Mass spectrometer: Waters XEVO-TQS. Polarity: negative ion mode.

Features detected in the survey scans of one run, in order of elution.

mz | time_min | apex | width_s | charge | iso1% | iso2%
138.088 | 20.75 | 3.5e6 | 40 | - | - | -
239.241 | 20.75 | 3.0e6 | 29 | - | - | -
312.286 | 20.75 | 3.0e6 | 16 | - | - | -
212.993 | 20.79 | 3.3e6 | 87 | - | - | -
326.049 | 20.79 | 3.1e6 | 21 | - | - | -
150.701 | 20.79 | 3.1e6 | 16 | - | - | -
198.973 | 20.83 | 4.4e6 | 55 | - | - | -
115.040 | 20.83 | 4.1e6 | 124 | - | - | -
311.838 | 20.83 | 3.7e6 | 32 | - | - | -
242.122 | 20.83 | 3.6e6 | 74 | - | - | -
264.593 | 20.83 | 3.6e6 | 13 | - | - | -
184.760 | 20.83 | 3.6e6 | 18 | - | - | -
150.893 | 20.83 | 3.3e6 | 24 | - | - | -
220.740 | 20.83 | 2.9e6 | 26 | - | - | -
169.267 | 20.88 | 4.1e6 | 45 | - | - | -
281.109 | 20.88 | 4.0e6 | 26 | - | - | -
213.185 | 20.88 | 3.6e6 | 26 | - | - | -
274.580 | 20.88 | 3.5e6 | 13 | - | - | -
151.213 | 20.88 | 3.4e6 | 24 | - | - | -
326.305 | 20.88 | 2.8e6 | 21 | - | - | -
150.765 | 20.88 | 2.6e6 | 16 | - | - | -
275.220 | 20.92 | 4.0e6 | 97 | - | - | -
241.546 | 20.92 | 3.6e6 | 21 | - | - | -
312.030 | 20.92 | 3.4e6 | 18 | - | - | -
185.336 | 20.92 | 3.2e6 | 34 | - | - | -
157.423 | 20.97 | 3.5e6 | 18 | - | - | -
351.144 | 20.97 | 3.5e6 | 66 | - | - | -
213.121 | 20.97 | 2.8e6 | 21 | - | - | -
312.414 | 21.01 | 4.4e6 | 16 | - | - | -
150.829 | 21.01 | 4.3e6 | 29 | - | - | -
275.156 | 21.01 | 4.0e6 | 79 | - | - | -
227.206 | 21.01 | 4.0e6 | 142 | - | - | -
267.538 | 21.01 | 3.4e6 | 47 | - | - | -
242.378 | 21.01 | 3.0e6 | 24 | - | - | -
236.873 | 21.05 | 4.4e6 | 37 | - | - | -
241.802 | 21.05 | 4.1e6 | 87 | - | - | -
173.236 | 21.10 | 4.0e6 | 50 | - | - | -
246.091 | 21.10 | 3.5e6 | 21 | - | - | -
280.853 | 21.10 | 3.1e6 | 24 | - | - | -
253.069 | 21.10 | 2.9e6 | 24 | - | - | -
339.621 | 21.14 | 4.2e6 | 47 | - | - | -
255.758 | 21.14 | 4.2e6 | 45 | - | - | -
143.338 | 21.14 | 4.1e6 | 16 | - | - | -
154.734 | 21.14 | 3.5e6 | 40 | - | - | -
284.310 | 21.14 | 3.5e6 | 29 | - | - | -
255.822 | 21.14 | 2.9e6 | 24 | - | - | -
248.908 | 21.14 | 2.6e6 | 24 | - | - | -
184.824 | 21.19 | 3.4e6 | 37 | - | - | -
172.660 | 21.23 | 4.1e6 | 82 | - | - | -
256.783 | 21.23 | 4.1e6 | 34 | - | - | -
283.734 | 21.23 | 2.9e6 | 16 | - | - | -
289.816 | 21.23 | 2.5e6 | 18 | - | - | -
267.730 | 21.27 | 3.8e6 | 18 | - | - | -
283.798 | 21.27 | 3.7e6 | 42 | - | - | -
142.890 | 21.27 | 3.4e6 | 29 | - | - | -
325.921 | 21.27 | 3.4e6 | 40 | - | - | -
184.888 | 21.27 | 3.3e6 | 24 | - | - | -
184.760 | 21.27 | 3.0e6 | 11 | - | - | -
150.957 | 21.32 | 3.8e6 | 45 | - | - | -
137.960 | 21.32 | 3.6e6 | 32 | - | - | -
115.104 | 21.36 | 4.3e6 | 92 | - | - | -
296.986 | 21.36 | 4.1e6 | 95 | - | - | -
137.832 | 21.36 | 3.2e6 | 40 | - | - | -
270.995 | 21.36 | 2.4e6 | 21 | - | - | -
284.054 | 21.40 | 3.1e6 | 40 | - | - | -
115.232 | 21.40 | 2.9e6 | 26 | - | - | -
200.765 | 21.45 | 4.1e6 | 24 | - | - | -
312.222 | 21.45 | 3.8e6 | 40 | - | - | -
201.214 | 21.45 | 3.7e6 | 53 | - | - | -
227.398 | 21.45 | 3.7e6 | 32 | - | - | -
268.114 | 21.45 | 3.7e6 | 45 | - | - | -
150.893 | 21.45 | 3.6e6 | 21 | - | - | -
256.270 | 21.45 | 2.9e6 | 32 | - | - | -
290.136 | 21.45 | 2.5e6 | 21 | - | - | -
297.242 | 21.49 | 3.7e6 | 69 | - | - | -
310.493 | 21.49 | 3.1e6 | 24 | - | - | -
133.543 | 21.49 | 2.4e6 | 24 | - | - | -
240.650 | 21.54 | 4.3e6 | 18 | - | - | -
256.718 | 21.54 | 3.9e6 | 13 | - | - | -
268.754 | 21.54 | 3.8e6 | 21 | - | - | -
158.511 | 21.54 | 2.9e6 | 53 | - | - | -
237.257 | 21.54 | 2.7e6 | 18 | - | - | -
311.902 | 21.54 | 2.5e6 | 21 | - | - | -
264.145 | 21.58 | 4.4e6 | 18 | - | - | -
198.909 | 21.58 | 4.2e6 | 63 | - | - | -
268.050 | 21.58 | 3.8e6 | 24 | - | - | -
114.592 | 21.58 | 3.7e6 | 63 | - | - | -
275.284 | 21.58 | 3.7e6 | 66 | - | - | -
116.448 | 21.58 | 3.4e6 | 45 | - | - | -
221.252 | 21.62 | 3.6e6 | 34 | - | - | -
311.582 | 21.62 | 3.6e6 | 29 | - | - | -
285.911 | 21.62 | 3.5e6 | 16 | - | - | -
232.967 | 21.67 | 3.9e6 | 45 | - | - | -
212.929 | 21.67 | 3.7e6 | 69 | - | - | -
154.926 | 21.67 | 3.4e6 | 90 | - | - | -
233.160 | 21.67 | 2.5e6 | 18 | - | - | -
114.848 | 21.71 | 4.1e6 | 137 | - | - | -
267.922 | 21.71 | 4.0e6 | 140 | - | - | -
382.959 | 21.71 | 3.8e6 | 18 | - | - | -
242.314 | 21.71 | 3.7e6 | 34 | - | - | -
154.798 | 21.71 | 3.7e6 | 32 | - | - | -
266.513 | 21.71 | 3.6e6 | 26 | - | - | -
241.738 | 21.71 | 3.6e6 | 32 | - | - | -
239.113 | 21.71 | 3.1e6 | 26 | - | - | -
174.837 | 21.71 | 3.0e6 | 24 | - | - | -
263.697 | 21.71 | 2.5e6 | 21 | - | - | -
185.272 | 21.76 | 3.3e6 | 21 | - | - | -
311.710 | 21.76 | 3.1e6 | 26 | - | - | -
241.866 | 21.76 | 2.8e6 | 26 | - | - | -
169.267 | 21.76 | 2.6e6 | 16 | - | - | -
298.906 | 21.80 | 4.4e6 | 45 | - | - | -
158.575 | 21.80 | 4.2e6 | 84 | - | - | -
326.305 | 21.80 | 4.2e6 | 24 | - | - | -
217.987 | 21.80 | 3.9e6 | 24 | - | - | -
159.216 | 21.80 | 3.7e6 | 16 | - | - | -
276.884 | 21.80 | 3.4e6 | 29 | - | - | -
296.730 | 21.80 | 3.3e6 | 34 | - | - | -
292.633 | 21.80 | 3.0e6 | 26 | - | - | -
274.580 | 21.80 | 2.8e6 | 58 | - | - | -
256.783 | 21.84 | 3.2e6 | 11 | - | - | -
213.249 | 21.84 | 3.1e6 | 21 | - | - | -
216.386 | 21.89 | 4.0e6 | 74 | - | - | -
143.146 | 21.89 | 4.0e6 | 13 | - | - | -
269.202 | 21.89 | 3.7e6 | 108 | - | - | -
268.946 | 21.93 | 4.2e6 | 95 | - | - | -
299.162 | 21.93 | 4.2e6 | 71 | - | - | -
115.168 | 21.93 | 4.0e6 | 132 | - | - | -
267.858 | 21.93 | 3.9e6 | 69 | - | - | -
277.076 | 21.93 | 3.7e6 | 24 | - | - | -
185.016 | 21.93 | 3.7e6 | 45 | - | - | -
184.760 | 21.93 | 3.4e6 | 18 | - | - | -
185.849 | 21.93 | 3.2e6 | 61 | - | - | -
280.981 | 21.93 | 3.1e6 | 34 | - | - | -
253.005 | 21.93 | 3.0e6 | 29 | - | - | -
227.014 | 21.93 | 3.0e6 | 61 | - | - | -
143.018 | 21.98 | 4.4e6 | 11 | - | - | -
172.724 | 21.98 | 3.9e6 | 53 | - | - | -
257.103 | 21.98 | 3.9e6 | 26 | - | - | -
185.657 | 21.98 | 3.8e6 | 34 | - | - | -
298.970 | 21.98 | 3.7e6 | 66 | - | - | -
137.704 | 21.98 | 3.6e6 | 71 | - | - | -
265.361 | 21.98 | 3.4e6 | 42 | - | - | -
382.703 | 21.98 | 2.9e6 | 18 | - | - | -
312.158 | 21.98 | 2.8e6 | 50 | - | - | -
218.051 | 21.98 | 2.7e6 | 26 | - | - | -
142.890 | 22.02 | 3.8e6 | 34 | - | - | -
311.902 | 22.02 | 2.9e6 | 13 | - | - | -
289.496 | 22.06 | 3.2e6 | 29 | - | - | -
137.768 | 22.06 | 3.2e6 | 21 | - | - | -
256.078 | 22.06 | 2.9e6 | 29 | - | - | -
196.540 | 22.06 | 2.8e6 | 29 | - | - | -
312.286 | 22.11 | 4.2e6 | 50 | - | - | -
242.058 | 22.11 | 3.8e6 | 32 | - | - | -
276.948 | 22.11 | 3.7e6 | 69 | - | - | -
289.752 | 22.11 | 3.4e6 | 32 | - | - | -
275.156 | 22.15 | 4.1e6 | 71 | - | - | -
267.538 | 22.15 | 3.9e6 | 34 | - | - | -
198.781 | 22.15 | 3.7e6 | 45 | - | - | -
213.057 | 22.15 | 3.5e6 | 74 | - | - | -
274.644 | 22.15 | 3.2e6 | 34 | - | - | -
268.818 | 22.20 | 4.3e6 | 32 | - | - | -
285.975 | 22.20 | 3.7e6 | 18 | - | - | -
284.246 | 22.20 | 3.5e6 | 37 | - | - | -
325.857 | 22.20 | 3.2e6 | 29 | - | - | -
326.113 | 22.20 | 3.1e6 | 47 | - | - | -
241.866 | 22.20 | 3.1e6 | 53 | - | - | -
274.516 | 22.20 | 3.0e6 | 16 | - | - | -
171.380 | 22.24 | 4.2e6 | 13 | - | - | -
220.740 | 22.24 | 3.2e6 | 34 | - | - | -
297.370 | 22.24 | 2.9e6 | 21 | - | - | -
263.633 | 22.24 | 2.5e6 | 26 | - | - | -
116.448 | 22.28 | 3.7e6 | 18 | - | - | -
269.074 | 22.28 | 3.7e6 | 82 | - | - | -
275.220 | 22.28 | 3.4e6 | 119 | - | - | -
280.917 | 22.28 | 3.4e6 | 53 | - | - | -
186.233 | 22.28 | 3.4e6 | 24 | - | - | -
283.798 | 22.28 | 2.5e6 | 24 | - | - | -
169.267 | 22.33 | 4.4e6 | 50 | - | - | -
268.114 | 22.33 | 4.2e6 | 45 | - | - | -
289.624 | 22.33 | 4.2e6 | 24 | - | - | -
238.985 | 22.33 | 4.0e6 | 50 | - | - | -
184.888 | 22.33 | 4.0e6 | 55 | - | - | -
118.753 | 22.33 | 4.0e6 | 84 | - | - | -
231.815 | 22.33 | 3.9e6 | 37 | - | - | -
140.777 | 22.33 | 3.3e6 | 16 | - | - | -
289.880 | 22.37 | 3.6e6 | 47 | - | - | -
137.960 | 22.37 | 3.2e6 | 18 | - | - | -
138.024 | 22.37 | 2.7e6 | 21 | - | - | -
232.007 | 22.41 | 3.6e6 | 71 | - | - | -
312.094 | 22.41 | 3.3e6 | 32 | - | - | -
268.050 | 22.41 | 3.1e6 | 34 | - | - | -
277.140 | 22.41 | 3.0e6 | 16 | - | - | -
310.493 | 22.46 | 3.9e6 | 29 | - | - | -
311.838 | 22.46 | 3.7e6 | 16 | - | - | -
151.085 | 22.46 | 3.6e6 | 21 | - | - | -
212.993 | 22.46 | 3.5e6 | 24 | - | - | -
275.092 | 22.46 | 3.5e6 | 26 | - | - | -
296.922 | 22.50 | 4.2e6 | 26 | - | - | -
285.591 | 22.50 | 3.8e6 | 71 | - | - | -
312.350 | 22.50 | 3.7e6 | 58 | - | - | -
298.586 | 22.50 | 3.5e6 | 24 | - | - | -
297.050 | 22.50 | 3.5e6 | 82 | - | - | -
238.921 | 22.50 | 3.4e6 | 29 | - | - | -
156.655 | 22.50 | 3.3e6 | 90 | - | - | -
290.264 | 22.50 | 3.1e6 | 29 | - | - | -
227.078 | 22.55 | 4.2e6 | 21 | - | - | -
297.306 | 22.55 | 4.0e6 | 58 | - | - | -
170.676 | 22.55 | 3.5e6 | 34 | - | - | -
184.824 | 22.55 | 3.2e6 | 61 | - | - | -
233.160 | 22.55 | 3.1e6 | 29 | - | - | -
312.030 | 22.55 | 3.1e6 | 24 | - | - | -
242.186 | 22.59 | 3.7e6 | 61 | - | - | -
256.334 | 22.59 | 3.7e6 | 34 | - | - | -
158.575 | 22.59 | 3.7e6 | 53 | - | - | -
374.829 | 22.59 | 3.4e6 | 18 | - | - | -
281.237 | 22.59 | 3.2e6 | 18 | - | - | -
213.185 | 22.59 | 3.1e6 | 29 | - | - | -
299.290 | 22.59 | 3.0e6 | 26 | - | - | -
270.739 | 22.59 | 2.6e6 | 26 | - | - | -
295.001 | 22.59 | 2.3e6 | 21 | - | - | -
267.986 | 22.63 | 4.3e6 | 126 | - | - | -
285.655 | 22.63 | 4.2e6 | 63 | - | - | -
199.037 | 22.63 | 4.2e6 | 58 | - | - | -
325.793 | 22.63 | 4.0e6 | 92 | - | - | -
220.804 | 22.63 | 3.7e6 | 82 | - | - | -
242.122 | 22.63 | 3.6e6 | 32 | - | - | -
135.399 | 22.63 | 3.5e6 | 21 | - | - | -
255.758 | 22.63 | 3.5e6 | 16 | - | - | -
297.242 | 22.63 | 3.4e6 | 37 | - | - | -
280.853 | 22.63 | 2.6e6 | 16 | - | - | -
298.714 | 22.68 | 3.9e6 | 45 | - | - | -
242.058 | 22.68 | 3.3e6 | 18 | - | - | -
115.168 | 22.68 | 2.9e6 | 21 | - | - | -
217.987 | 22.68 | 2.6e6 | 24 | - | - | -
174.837 | 22.72 | 4.2e6 | 108 | - | - | -
285.527 | 22.72 | 3.9e6 | 42 | - | - | -
312.286 | 22.72 | 3.1e6 | 53 | - | - | -
137.832 | 22.72 | 3.1e6 | 26 | - | - | -
257.039 | 22.72 | 3.1e6 | 50 | - | - | -
175.157 | 22.77 | 4.2e6 | 45 | - | - | -
277.204 | 22.77 | 4.1e6 | 18 | - | - | -
264.017 | 22.77 | 3.9e6 | 103 | - | - | -
374.765 | 22.77 | 3.3e6 | 47 | - | - | -
283.734 | 22.77 | 3.2e6 | 45 | - | - | -
185.657 | 22.77 | 2.9e6 | 47 | - | - | -
232.263 | 22.77 | 2.5e6 | 21 | - | - | -
293.401 | 22.81 | 3.9e6 | 47 | - | - | -
264.657 | 22.81 | 3.6e6 | 66 | - | - | -
58.442 | 22.81 | 2.7e6 | 32 | - | - | -
299.226 | 22.85 | 4.1e6 | 108 | - | - | -
186.105 | 22.85 | 3.8e6 | 34 | - | - | -
298.778 | 22.85 | 3.5e6 | 82 | - | - | -
199.165 | 22.85 | 3.1e6 | 18 | - | - | -
271.123 | 22.85 | 2.9e6 | 21 | - | - | -
257.103 | 22.85 | 2.8e6 | 40 | - | - | -
175.029 | 22.90 | 4.2e6 | 74 | - | - | -
275.092 | 22.90 | 3.7e6 | 63 | - | - | -
311.966 | 22.90 | 3.6e6 | 29 | - | - | -
286.231 | 22.90 | 3.4e6 | 21 | - | - | -
226.950 | 22.90 | 2.9e6 | 40 | - | - | -
383.087 | 22.90 | 2.5e6 | 11 | - | - | -
285.975 | 22.94 | 3.7e6 | 58 | - | - | -
159.216 | 22.94 | 3.3e6 | 24 | - | - | -
256.398 | 22.94 | 3.0e6 | 29 | - | - | -
241.930 | 22.94 | 3.0e6 | 29 | - | - | -
197.308 | 22.94 | 2.8e6 | 18 | - | - | -
285.847 | 22.99 | 4.3e6 | 119 | - | - | -
231.751 | 22.99 | 4.0e6 | 45 | - | - | -
174.645 | 22.99 | 3.3e6 | 45 | - | - | -
118.689 | 22.99 | 3.0e6 | 42 | - | - | -
227.334 | 22.99 | 3.0e6 | 34 | - | - | -
171.316 | 22.99 | 2.9e6 | 34 | - | - | -
174.773 | 22.99 | 2.9e6 | 13 | - | - | -
264.593 | 22.99 | 2.9e6 | 21 | - | - | -
200.701 | 23.03 | 4.2e6 | 66 | - | - | -
293.337 | 23.03 | 3.5e6 | 92 | - | - | -
267.666 | 23.03 | 3.4e6 | 26 | - | - | -
312.222 | 23.03 | 3.2e6 | 74 | - | - | -
383.151 | 23.03 | 3.2e6 | 16 | - | - | -
198.973 | 23.03 | 3.1e6 | 47 | - | - | -
232.135 | 23.07 | 4.4e6 | 47 | - | - | -
242.250 | 23.07 | 4.2e6 | 53 | - | - | -
221.060 | 23.07 | 4.1e6 | 34 | - | - | -
239.177 | 23.07 | 3.8e6 | 63 | - | - | -
172.724 | 23.07 | 3.6e6 | 29 | - | - | -
274.708 | 23.07 | 3.5e6 | 42 | - | - | -
119.201 | 23.07 | 3.2e6 | 13 | - | - | -
238.985 | 23.07 | 3.1e6 | 21 | - | - | -
277.140 | 23.07 | 3.0e6 | 24 | - | - | -
227.078 | 23.07 | 2.8e6 | 21 | - | - | -
286.167 | 23.07 | 2.2e6 | 29 | - | - | -
142.890 | 23.12 | 3.7e6 | 40 | - | - | -
374.701 | 23.12 | 3.5e6 | 21 | - | - | -
239.049 | 23.12 | 3.4e6 | 47 | - | - | -
265.361 | 23.16 | 3.9e6 | 71 | - | - | -
185.849 | 23.16 | 3.9e6 | 66 | - | - | -
221.188 | 23.16 | 3.8e6 | 55 | - | - | -
114.784 | 23.16 | 3.5e6 | 37 | - | - | -
169.267 | 23.16 | 3.4e6 | 82 | - | - | -
185.208 | 23.16 | 3.1e6 | 40 | - | - | -
267.538 | 23.16 | 3.1e6 | 21 | - | - | -
274.644 | 23.16 | 2.8e6 | 13 | - | - | -
227.014 | 23.16 | 2.7e6 | 21 | - | - | -
267.794 | 23.16 | 2.5e6 | 16 | - | - | -
374.509 | 23.16 | 2.4e6 | 21 | - | - | -
218.179 | 23.21 | 4.0e6 | 66 | - | - | -
156.719 | 23.21 | 3.6e6 | 42 | - | - | -
170.740 | 23.21 | 3.5e6 | 63 | - | - | -
232.647 | 23.21 | 3.5e6 | 16 | - | - | -
382.703 | 23.21 | 3.2e6 | 16 | - | - | -
235.976 | 23.21 | 3.0e6 | 24 | - | - | -
299.162 | 23.25 | 4.2e6 | 69 | - | - | -
374.893 | 23.25 | 3.9e6 | 21 | - | - | -
171.188 | 23.25 | 3.8e6 | 69 | - | - | -
268.818 | 23.25 | 3.8e6 | 45 | - | - | -
339.557 | 23.25 | 3.7e6 | 53 | - | - | -
276.820 | 23.25 | 3.4e6 | 69 | - | - | -
140.777 | 23.25 | 3.1e6 | 29 | - | - | -
233.160 | 23.29 | 4.1e6 | 42 | - | - | -
289.496 | 23.29 | 3.9e6 | 32 | - | - | -
286.039 | 23.29 | 3.8e6 | 37 | - | - | -
276.948 | 23.29 | 3.8e6 | 37 | - | - | -
263.568 | 23.29 | 3.5e6 | 32 | - | - | -
137.832 | 23.29 | 2.8e6 | 21 | - | - | -
311.774 | 23.29 | 2.5e6 | 21 | - | - | -
290.328 | 23.29 | 2.4e6 | 13 | - | - | -
218.307 | 23.29 | 2.3e6 | 24 | - | - | -
274.772 | 23.34 | 3.6e6 | 108 | - | - | -
184.952 | 23.34 | 3.3e6 | 53 | - | - | -
312.094 | 23.34 | 3.1e6 | 26 | - | - | -
172.596 | 23.34 | 2.7e6 | 29 | - | - | -
175.221 | 23.34 | 2.5e6 | 53 | - | - | -
268.946 | 23.38 | 3.9e6 | 45 | - | - | -
311.710 | 23.38 | 3.8e6 | 18 | - | - | -
383.215 | 23.38 | 3.7e6 | 13 | - | - | -
325.601 | 23.38 | 3.6e6 | 63 | - | - | -
293.209 | 23.38 | 3.4e6 | 13 | - | - | -
277.076 | 23.38 | 3.1e6 | 47 | - | - | -
269.010 | 23.38 | 3.0e6 | 34 | - | - | -
143.082 | 23.38 | 3.0e6 | 16 | - | - | -
196.604 | 23.38 | 2.7e6 | 40 | - | - | -
58.442 | 23.38 | 2.7e6 | 34 | - | - | -
299.290 | 23.38 | 2.5e6 | 13 | - | - | -
267.986 | 23.42 | 3.8e6 | 47 | - | - | -
263.825 | 23.42 | 3.8e6 | 108 | - | - | -
232.839 | 23.42 | 3.6e6 | 66 | - | - | -
242.058 | 23.42 | 3.4e6 | 32 | - | - | -
233.224 | 23.42 | 3.3e6 | 34 | - | - | -
269.138 | 23.42 | 2.9e6 | 32 | - | - | -
174.709 | 23.42 | 2.8e6 | 26 | - | - | -
140.713 | 23.42 | 2.7e6 | 55 | - | - | -
298.778 | 23.47 | 3.4e6 | 11 | - | - | -
186.233 | 23.47 | 3.3e6 | 66 | - | - | -
232.711 | 23.47 | 3.2e6 | 32 | - | - | -
151.149 | 23.47 | 3.2e6 | 21 | - | - | -
269.330 | 23.47 | 3.1e6 | 53 | - | - | -
382.831 | 23.47 | 2.9e6 | 29 | - | - | -
312.158 | 23.47 | 2.8e6 | 18 | - | - | -
256.078 | 23.47 | 2.7e6 | 37 | - | - | -
114.656 | 23.47 | 2.7e6 | 21 | - | - | -
232.903 | 23.51 | 3.7e6 | 21 | - | - | -
199.037 | 23.51 | 3.4e6 | 45 | - | - | -
170.676 | 23.51 | 2.5e6 | 13 | - | - | -
174.901 | 23.56 | 4.2e6 | 113 | - | - | -
277.140 | 23.56 | 3.6e6 | 24 | - | - | -
293.401 | 23.56 | 3.6e6 | 16 | - | - | -
275.156 | 23.56 | 3.3e6 | 21 | - | - | -
174.773 | 23.56 | 3.2e6 | 32 | - | - | -
232.263 | 23.56 | 3.2e6 | 26 | - | - | -
140.649 | 23.56 | 3.0e6 | 26 | - | - | -
134.183 | 23.56 | 2.8e6 | 50 | - | - | -
143.018 | 23.56 | 2.7e6 | 16 | - | - | -
338.597 | 23.56 | 2.6e6 | 21 | - | - | -
298.714 | 23.60 | 4.1e6 | 84 | - | - | -
115.168 | 23.60 | 3.7e6 | 76 | - | - | -
274.900 | 23.60 | 3.7e6 | 108 | - | - | -
264.017 | 23.60 | 3.6e6 | 11 | - | - | -
172.852 | 23.60 | 3.4e6 | 58 | - | - | -
256.014 | 23.60 | 3.1e6 | 34 | - | - | -
199.229 | 23.60 | 3.0e6 | 37 | - | - | -
298.586 | 23.60 | 2.8e6 | 16 | - | - | -
235.464 | 23.60 | 2.7e6 | 24 | - | - | -
374.701 | 23.60 | 2.4e6 | 13 | - | - | -
157.295 | 23.64 | 4.3e6 | 58 | - | - | -
296.794 | 23.64 | 3.3e6 | 47 | - | - | -
267.794 | 23.64 | 3.3e6 | 24 | - | - | -
212.993 | 23.64 | 3.1e6 | 24 | - | - | -
287.319 | 23.69 | 4.1e6 | 21 | - | - | -
267.858 | 23.69 | 3.3e6 | 34 | - | - | -
184.952 | 23.69 | 2.6e6 | 26 | - | - | -
268.242 | 23.69 | 2.5e6 | 21 | - | - | -
115.040 | 23.73 | 4.0e6 | 108 | - | - | -
286.231 | 23.73 | 3.6e6 | 55 | - | - | -
137.896 | 23.73 | 3.3e6 | 42 | - | - | -
199.293 | 23.73 | 3.2e6 | 29 | - | - | -
173.108 | 23.73 | 3.0e6 | 45 | - | - | -
227.078 | 23.73 | 2.9e6 | 29 | - | - | -
237.385 | 23.73 | 2.9e6 | 18 | - | - | -
311.902 | 23.73 | 2.7e6 | 21 | - | - | -
290.264 | 23.73 | 2.5e6 | 24 | - | - | -
